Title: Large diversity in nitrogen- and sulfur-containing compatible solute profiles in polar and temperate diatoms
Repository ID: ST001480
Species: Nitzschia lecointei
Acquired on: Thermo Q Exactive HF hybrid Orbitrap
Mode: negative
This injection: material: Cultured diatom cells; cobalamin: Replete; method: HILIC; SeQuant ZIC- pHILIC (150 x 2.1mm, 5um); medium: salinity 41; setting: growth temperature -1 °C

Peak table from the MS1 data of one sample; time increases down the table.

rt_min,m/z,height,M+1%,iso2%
0.05,228.070,4.7e5,-,-
0.05,208.044,2.7e5,-,-
0.05,224.038,1.3e5,-,-
0.05,212.131,6.9e4,-,-
0.05,198.023,6.1e4,-,-
0.06,156.996,5.1e5,7,-
0.06,211.281,4.7e4,-,-
0.08,115.920,5.9e5,-,-
0.08,112.003,5.7e5,-,-
0.08,165.041,5.3e5,-,-
0.08,121.028,5.2e5,-,-
0.08,93.033,4.8e5,-,-
0.08,124.014,4.8e5,-,-
0.08,141.020,4.3e5,-,-
0.08,99.008,3.6e5,-,-
0.08,111.008,2.6e5,-,-
0.08,138.019,2.3e5,-,-
0.08,95.013,2.0e5,-,-
0.08,98.955,1.8e5,-,-
0.09,88.003,6.7e5,-,-
0.09,103.003,4.8e5,-,-
0.09,101.023,3.6e5,-,-
0.09,92.049,3.1e5,-,-
0.09,113.023,2.5e5,-,-
0.09,139.003,1.2e5,-,-
0.09,127.003,8.8e4,-,-
0.09,112.987,7.7e4,-,-
0.09,125.023,7.5e4,-,-
0.11,155.002,1.4e5,-,-
0.14,112.998,6.4e5,-,-
0.14,85.028,5.1e5,-,-
0.14,209.949,3.2e5,-,-
0.14,60.979,1.8e5,-,-
0.14,123.008,1.4e5,-,-
0.16,60.967,5.1e5,-,-
0.16,61.115,4.0e5,-,-
0.16,60.869,3.5e5,-,-
0.16,87.044,2.5e5,-,-
0.16,115.039,2.1e5,-,-
0.16,325.185,1.5e5,-,-
